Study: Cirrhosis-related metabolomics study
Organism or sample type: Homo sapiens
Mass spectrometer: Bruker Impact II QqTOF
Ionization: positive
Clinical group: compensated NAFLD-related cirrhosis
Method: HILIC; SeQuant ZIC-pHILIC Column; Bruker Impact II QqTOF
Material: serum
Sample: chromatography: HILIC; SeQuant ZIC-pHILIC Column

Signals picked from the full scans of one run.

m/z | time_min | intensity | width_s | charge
782.046 | 5.54 | 1.2e3 | 30 | 3
829.578 | 5.54 | 1.1e3 | 51 | -
868.798 | 5.54 | 1.1e3 | 21 | -
782.210 | 5.54 | 1.1e3 | 44 | 2
967.665 | 5.54 | 1.1e3 | 21 | -
821.236 | 5.54 | 1.0e3 | 42 | 2
932.646 | 5.59 | 1.9e3 | 42 | -
702.563 | 5.59 | 1.5e3 | 150 | -
568.341 | 5.64 | 2.1e3 | 40 | -
570.355 | 5.64 | 1.6e3 | 35 | -
915.631 | 5.64 | 1.6e3 | 21 | -
548.371 | 5.64 | 1.5e3 | 71 | -
362.117 | 5.69 | 1.6e3 | 21 | -
681.478 | 5.69 | 7.6e2 | 18 | -
997.621 | 5.74 | 1.8e3 | 15 | -
181.071 | 5.74 | 1.2e3 | 26 | -
808.586 | 5.74 | 8.5e2 | 62 | -
684.415 | 5.74 | 7.9e2 | 44 | -
216.086 | 5.74 | 7.3e2 | 15 | -
191.164 | 5.74 | 6.8e2 | 53 | -
540.367 | 5.79 | 2.3e3 | 50 | 1
640.347 | 5.79 | 1.6e3 | 12 | -
1001.654 | 5.79 | 1.3e3 | 15 | 1
588.374 | 5.79 | 1.3e3 | 21 | -
642.361 | 5.79 | 1.0e3 | 15 | -
509.336 | 5.79 | 1.0e3 | 35 | -
100.076 | 5.79 | 9.5e2 | 72 | -
682.395 | 5.79 | 9.2e2 | 21 | -
538.355 | 5.79 | 8.8e2 | 12 | -
1000.644 | 5.79 | 7.7e2 | 12 | -
710.426 | 5.79 | 6.4e2 | 18 | -
696.415 | 5.79 | 6.2e2 | 21 | -
562.296 | 5.79 | 5.1e2 | 15 | -
571.357 | 5.79 | 4.7e2 | 18 | -
772.440 | 5.84 | 1.0e3 | 21 | -
574.361 | 5.84 | 1.0e3 | 20 | -
708.417 | 5.84 | 7.2e2 | 39 | -
601.270 | 5.84 | 6.1e2 | 23 | -
954.578 | 5.84 | 5.3e2 | 33 | -
644.396 | 5.89 | 1.6e3 | 28 | 1
121.122 | 5.89 | 1.4e3 | 50 | -
508.339 | 5.89 | 9.9e2 | 41 | -
197.118 | 5.89 | 6.8e2 | 20 | -
722.428 | 5.89 | 6.3e2 | 44 | -
144.101 | 5.89 | 4.9e2 | 18 | -
583.255 | 5.89 | 4.9e2 | 26 | -
508.376 | 5.93 | 2.0e3 | 81 | -
585.272 | 5.93 | 1.5e3 | 29 | 1
435.250 | 5.93 | 1.3e3 | 82 | -
437.265 | 5.93 | 7.9e2 | 41 | -
461.276 | 5.93 | 6.6e2 | 12 | -
994.679 | 5.93 | 5.4e2 | 21 | -
610.362 | 5.93 | 5.2e2 | 12 | -
534.327 | 5.93 | 5.1e2 | 18 | -
602.273 | 5.93 | 4.9e2 | 15 | -
587.286 | 5.93 | 4.7e2 | 20 | -
629.399 | 5.98 | 2.0e3 | 23 | 1
547.358 | 5.98 | 2.0e3 | 59 | -
705.586 | 5.98 | 1.4e3 | 28 | -
625.368 | 5.98 | 1.2e3 | 14 | -
125.071 | 5.98 | 1.2e3 | 53 | -
699.438 | 5.98 | 1.1e3 | 20 | -
756.550 | 5.98 | 9.3e2 | 76 | -
794.471 | 5.98 | 8.2e2 | 25 | -
933.534 | 5.98 | 7.3e2 | 17 | -
500.348 | 5.98 | 6.4e2 | 31 | -
722.535 | 5.98 | 6.1e2 | 17 | -
215.129 | 5.98 | 5.7e2 | 26 | -
812.613 | 5.98 | 5.5e2 | 26 | -
575.361 | 5.98 | 5.1e2 | 18 | -
880.589 | 5.98 | 4.2e2 | 20 | -
220.117 | 6.03 | 2.2e3 | 15 | -
615.377 | 6.03 | 1.8e3 | 15 | -
643.382 | 6.03 | 1.6e3 | 30 | -
414.202 | 6.03 | 1.6e3 | 15 | -
909.535 | 6.03 | 1.5e3 | 20 | 1
685.428 | 6.03 | 1.1e3 | 26 | -
171.087 | 6.03 | 1.1e3 | 23 | -
79.075 | 6.03 | 1.1e3 | 44 | -
459.251 | 6.03 | 1.0e3 | 66 | -
935.551 | 6.03 | 9.8e2 | 17 | -
550.387 | 6.03 | 9.1e2 | 73 | -
538.348 | 6.03 | 7.9e2 | 52 | -
159.047 | 6.03 | 7.5e2 | 26 | -
697.424 | 6.03 | 6.1e2 | 33 | -
319.130 | 6.03 | 5.7e2 | 53 | -
716.474 | 6.03 | 4.7e2 | 17 | -
673.529 | 6.03 | 4.6e2 | 52 | -
199.082 | 6.08 | 2.2e3 | 27 | -
632.400 | 6.08 | 1.7e3 | 14 | 1
496.275 | 6.08 | 7.8e2 | 15 | -
542.323 | 6.08 | 7.7e2 | 64 | -
528.301 | 6.08 | 7.7e2 | 27 | -
690.567 | 6.08 | 6.0e2 | 38 | -
824.484 | 6.08 | 5.1e2 | 27 | -
937.558 | 6.08 | 4.6e2 | 17 | -
554.396 | 6.08 | 4.2e2 | 36 | -
142.086 | 6.13 | 1.9e3 | 21 | -
614.384 | 6.13 | 1.7e3 | 17 | 2
527.381 | 6.13 | 7.0e2 | 75 | -
